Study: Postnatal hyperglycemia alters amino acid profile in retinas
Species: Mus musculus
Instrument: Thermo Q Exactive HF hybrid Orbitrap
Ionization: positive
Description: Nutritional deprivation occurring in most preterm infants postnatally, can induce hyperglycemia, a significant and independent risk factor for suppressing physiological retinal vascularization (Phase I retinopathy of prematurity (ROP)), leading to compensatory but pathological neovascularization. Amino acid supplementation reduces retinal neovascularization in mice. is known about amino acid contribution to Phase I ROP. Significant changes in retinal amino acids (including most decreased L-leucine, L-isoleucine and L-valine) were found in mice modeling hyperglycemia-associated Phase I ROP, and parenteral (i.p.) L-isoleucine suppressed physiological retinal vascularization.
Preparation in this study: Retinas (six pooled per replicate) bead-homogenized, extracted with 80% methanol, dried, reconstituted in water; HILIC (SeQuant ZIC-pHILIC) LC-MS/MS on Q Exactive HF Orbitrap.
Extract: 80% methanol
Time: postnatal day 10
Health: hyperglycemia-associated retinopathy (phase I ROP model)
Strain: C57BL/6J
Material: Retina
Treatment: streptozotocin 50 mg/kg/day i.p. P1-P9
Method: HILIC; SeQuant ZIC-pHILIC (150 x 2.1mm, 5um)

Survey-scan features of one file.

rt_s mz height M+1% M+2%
692 147.1091 3.7e6 - -
692 125.9967 1.5e6 - -
692 523.1046 6.2e5 - -
695 288.0743 4.1e6 8 5
695 273.0746 2.3e6 8 -
695 175.0712 1.7e6 - -
695 184.1165 1.2e6 - -
697 90.0555 4.3e6 3 -
699 176.1028 1.4e7 5 -
699 133.0608 7.5e6 3 -
699 102.0554 5.4e6 3 28
699 148.0934 1.7e6 5 -
699 154.0740 1.2e6 - -
699 435.1277 7.3e5 11 -
700 148.0602 1.8e8 5 1
700 184.1175 3.5e6 - -
700 104.0895 1.1e6 - -
700 184.2083 6.3e5 - -
700 309.0876 5.3e5 - -
703 176.0553 8.0e6 5 -
703 184.2091 7.4e5 - -
705 125.0000 2.3e6 - -
705 185.0703 2.0e6 - -
705 158.0446 1.1e6 - -
705 183.9365 1.0e6 - -
705 184.1626 6.7e5 - -
705 86.0460 5.3e5 - -
706 184.0730 8.0e8 6 1
706 104.0520 2.8e6 5 -
708 86.0606 4.4e7 5 -
708 87.0446 4.3e7 4 -
708 367.1387 4.2e7 9 1
708 69.0342 2.8e6 4 -
708 550.2051 5.7e5 18 -
709 104.0710 2.5e8 0 -
709 105.0743 1.2e7 1 -
709 184.0265 4.3e6 6 -
709 128.0707 1.7e6 8 -
709 80.0501 7.0e5 - -
709 86.0751 6.0e5 - -
709 87.0594 5.6e5 14 -
710 206.0549 1.6e6 8 -
710 427.1059 1.1e6 11 -
710 389.1210 5.2e5 - -
715 262.0502 4.6e6 5 -
715 335.1144 1.3e6 9 -
715 168.0435 1.1e6 - -
717 152.0487 1.1e7 2 3
717 162.0759 5.3e6 5 -
717 144.0655 5.2e5 - -
718 134.0447 2.9e7 4 1
718 139.0552 5.1e5 - -
721 76.0399 3.0e7 2 -
721 227.1135 7.8e6 8 1
721 88.0399 2.7e6 3 -
721 266.1229 1.7e6 10 -
721 173.0208 1.4e6 - -
721 428.0365 1.3e6 10 -
721 399.1290 1.0e6 11 -
721 98.9847 8.2e5 - -
721 117.0662 5.2e5 - -
723 118.0613 2.9e7 3 -
723 156.0766 1.3e7 - -
723 216.0628 1.3e7 4 1
723 110.0716 1.5e6 3 -
723 184.1190 1.4e6 - -
723 165.0879 1.0e6 - -
723 238.0447 7.4e5 - -
727 106.0502 2.9e7 3 -
727 110.0573 1.0e6 - -
732 245.1129 1.5e6 10 -
732 325.0427 9.4e5 10 -
733 276.1185 2.4e7 10 1
733 192.0322 3.9e6 4 3
733 489.1145 2.1e6 14 3
733 608.0892 1.4e6 16 4
733 625.1157 6.7e5 19 4
735 176.1028 4.2e7 7 -
735 159.0763 1.3e7 5 -
735 212.0428 7.9e6 3 1
735 245.0606 9.5e5 15 -
735 204.0864 5.9e5 - -
736 205.0817 4.5e6 6 1
736 113.0713 1.1e6 4 -
736 116.0709 6.0e5 - -
744 399.1442 6.7e6 16 3
745 176.0667 1.5e6 4 -
746 191.0661 6.5e5 5 -
749 231.0974 2.6e6 7 1
749 157.0801 5.8e5 - -
756 235.0922 1.3e6 7 -
758 164.0082 1.2e6 2 -
758 305.0270 5.4e5 4 -
759 241.0486 6.2e5 5 4
762 424.0643 1.2e6 6 2
762 172.0716 9.0e5 5 -
763 212.0948 7.3e6 - -
763 175.0825 5.6e6 4 1
763 277.0962 5.6e6 9 4
763 283.0450 5.0e6 3 1
763 281.1033 6.3e5 5 4
764 142.0263 3.0e7 2 1
767 262.1031 6.0e5 9 -
769 324.0588 1.5e6 8 1
772 144.9821 1.7e6 - -
777 146.9803 7.4e5 - -
781 437.1335 1.4e6 13 3
793 447.0675 1.1e6 10 2
805 584.0889 1.7e6 14 3
805 422.0357 9.0e5 8 2
805 405.0092 7.5e5 8 2
806 308.0907 2.0e6 9 4
806 198.0971 1.1e6 5 -
806 268.1023 8.9e5 9 -
806 171.1127 6.5e5 - -
811 223.0745 2.2e6 5 3
811 203.0524 2.0e6 5 1
811 244.0790 5.8e5 - -
812 191.0661 6.3e5 5 -
817 364.0647 5.7e6 10 1
817 152.0567 6.4e5 4 -
817 386.0468 5.9e5 8 -
820 291.1295 2.6e6 9 1
830 350.1554 4.2e6 12 1
830 148.0603 2.7e6 4 -
831 305.0976 1.7e7 12 1
831 277.1027 1.6e7 11 1
831 327.0796 4.4e6 10 1
831 631.1707 2.1e6 20 4
835 427.0950 2.0e6 12 7
853 104.0881 8.2e5 - -
855 74.0971 3.9e6 - -
861 104.1261 2.9e6 - -
862 104.0878 3.8e6 6 -
866 104.0878 4.1e6 6 -
866 242.6416 2.8e6 21 -
866 105.1043 1.0e6 10 -
867 104.1263 4.2e6 6 -
867 262.1394 5.4e5 13 -
870 104.1072 3.6e8 0 -
870 105.1105 2.1e7 2 -
871 613.1593 1.1e7 21 6
871 307.0828 6.4e6 19 -
871 635.1416 9.8e5 - -
871 709.9354 5.7e5 - -
877 263.0870 6.3e5 10 -
878 104.1263 2.8e6 3 -
879 104.1270 1.3e6 6 -
881 126.1026 1.2e6 - -
882 104.0885 1.5e6 - -
884 104.1270 9.9e5 - -
885 444.0315 7.4e5 10 -
892 131.1179 1.4e6 4 -
906 215.0159 2.1e6 5 -
925 156.0767 1.7e6 5 -
925 104.0711 6.6e5 - -
962 175.1440 5.0e6 8 -
971 203.1501 8.9e6 9 -
996 128.9537 7.4e5 - -
1007 298.1872 7.1e5 12 3
1018 383.1290 3.1e6 13 2
1019 189.1596 8.8e6 9 1
1019 367.1342 5.0e6 13 2
1021 322.0765 2.9e7 12 2
1021 304.0660 1.3e6 10 2
1021 660.1733 7.0e5 23 7
1022 665.1285 6.1e6 24 6
1022 339.1032 5.5e5 14 -
1023 344.0584 1.1e7 12 2
1023 360.0323 5.7e5 12 8
1026 100.1125 2.9e6 - -
1055 115.0869 7.3e5 4 -
1056 133.0972 5.6e6 5 -
1056 116.0709 3.1e6 - -
1080 189.1345 8.9e5 5 -
1085 161.1283 2.8e6 6 -
1098 137.0709 2.1e6 6 -
1099 246.1809 1.5e7 12 -
1101 123.5944 1.1e6 - -
1107 128.9536 1.0e6 - -
1150 147.1126 4.2e7 - -
1150 130.0863 1.0e7 6 -
1150 169.0945 3.0e6 - -
1151 191.1024 1.0e6 6 -
1154 84.0814 3.6e6 5 -
1154 148.1159 2.9e6 2 -
1154 155.1268 2.6e6 - -
1155 191.0765 1.1e6 - -
1155 358.2001 7.7e5 11 -
1209 175.1187 5.0e7 7 -
1209 197.1007 9.8e5 5 -
1213 176.1160 7.2e5 6 -
1214 185.1270 9.1e6 0 -
1238 189.1344 2.5e6 - -
1243 139.0179 6.9e5 - -
1473 128.9534 3.1e7 1 1
1473 168.9457 5.9e6 1 1
1473 106.9719 1.5e6 1 -
1473 274.9097 1.2e6 2 1
1473 318.8997 7.5e5 3 -
1473 105.0427 6.9e5 - -
1473 274.9356 6.7e5 4 2
1473 380.8999 6.2e5 4 3
1473 358.9179 5.1e5 5 3
1474 234.9174 3.4e6 2 1
1474 296.9177 1.3e6 3 2
1495 144.9274 2.5e6 1 6
1501 78.9563 1.4e6 - -
1514 160.9011 3.3e6 1 13
1521 238.8753 6.8e5 - -
1524 176.8750 4.3e7 1 23
1524 232.8414 2.4e6 1 29
1524 314.7869 2.2e6 2 30
1524 376.7872 2.0e6 3 33
1524 438.7879 1.3e6 5 32
1524 476.7438 7.3e5 5 43
1524 638.7009 6.1e5 - -
1525 94.9300 3.2e7 - -
1525 96.9281 5.4e6 - -
1525 276.8310 3.4e6 2 27
1525 338.8315 2.6e6 - -
1525 138.9193 2.4e6 - -
1525 79.9903 1.2e6 2 8
1525 180.8712 7.2e5 - -
1525 340.8296 7.1e5 5 11
1525 538.7444 7.1e5 - -
1530 250.0506 1.0e6 - -
1570 144.9275 9.9e5 - -
